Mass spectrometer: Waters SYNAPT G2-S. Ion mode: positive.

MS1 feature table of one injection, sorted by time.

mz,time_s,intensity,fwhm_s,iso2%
185.884,236,7.3e1,10,-
143.951,236,2.8e2,4,-
173.922,236,1.0e2,6,-
159.957,236,7.4e1,6,-
124.950,238,2.0e2,11,-
175.910,238,1.5e2,5,-
118.080,238,1.5e2,7,-
92.962,238,1.4e2,5,-
158.966,238,1.2e2,8,-
136.926,239,2.7e2,4,-
184.875,239,2.5e2,9,-
429.216,239,2.3e2,4,-
138.964,239,2.1e2,7,-
137.958,239,1.9e2,6,-
219.043,239,1.8e2,4,-
194.943,239,8.8e1,7,-
98.981,239,8.4e1,4,-
149.898,239,7.7e1,4,-
88.976,239,7.4e1,5,-
413.243,239,3.1e2,5,-
120.004,239,2.2e2,5,-
229.847,239,1.7e2,4,-
188.929,239,1.0e2,8,-
219.922,240,2.2e2,2,-
111.963,240,3.4e2,8,-
145.027,240,1.6e2,2,-
194.107,241,5.1e2,11,-
104.003,241,3.6e2,3,-
136.924,241,3.7e2,18,-
166.950,241,2.4e2,5,-
136.914,241,1.6e2,7,-
177.119,241,1.2e2,16,-
165.974,241,1.2e2,6,-
178.899,241,9.6e1,6,-
115.002,241,7.6e1,4,-
214.906,242,2.6e2,11,-
167.908,242,2.6e2,3,-
80.941,242,1.2e2,5,-
71.925,242,1.0e2,6,-
260.919,242,9.7e1,4,-
112.045,242,7.5e1,5,-
179.981,243,1.2e2,6,-
138.981,243,1.1e2,12,-
114.963,243,2.6e2,5,-
140.954,243,1.4e2,3,-
167.906,243,2.4e2,5,-
301.060,243,2.2e2,3,-
185.912,243,1.4e2,2,-
70.938,243,1.2e2,5,-
263.849,243,8.6e1,3,-
161.004,244,2.8e2,3,-
268.892,244,2.7e2,2,-
98.964,244,2.0e2,8,-
120.004,244,1.2e2,3,-
208.935,244,2.5e2,3,-
110.002,244,1.6e2,4,-
245.879,244,9.1e1,6,-
114.953,244,8.4e1,5,-
103.950,245,1.5e2,2,-
149.015,245,2.6e2,10,-
155.966,245,1.1e2,8,-
100.927,246,3.0e2,4,-
154.958,246,1.5e2,3,-
219.885,246,1.2e2,5,-
194.943,246,8.9e1,7,-
158.952,246,4.8e2,3,-
187.913,246,2.1e2,4,-
202.884,246,1.4e2,5,-
179.979,246,1.2e2,4,-
131.074,246,8.0e1,5,-
139.956,246,1.4e2,9,-
199.938,246,1.2e2,4,-
209.969,246,1.2e2,6,-
156.882,246,6.9e1,3,-
141.976,247,3.5e2,3,-
161.086,247,1.1e2,3,-
70.938,248,1.8e2,3,-
154.983,248,1.1e2,5,-
131.996,248,8.7e1,7,-
99.964,248,2.1e2,13,-
101.959,248,8.8e1,7,-
201.876,248,2.8e2,5,-
156.033,248,2.6e2,1,-
169.898,248,1.4e2,4,-
192.928,248,1.1e2,8,-
121.965,249,2.9e2,6,-
116.969,249,2.0e2,6,-
262.845,249,1.7e2,8,-
186.889,249,1.6e2,4,-
183.922,249,1.4e2,5,-
71.925,249,1.0e2,5,-
183.103,249,2.6e2,5,-
279.850,249,2.2e2,4,-
213.877,249,2.1e2,5,-
166.950,249,2.0e2,8,-
95.968,251,3.7e2,6,-
125.981,251,2.4e2,5,-
139.974,251,1.4e2,4,-
115.973,251,1.3e2,5,-
181.976,251,2.3e2,3,-
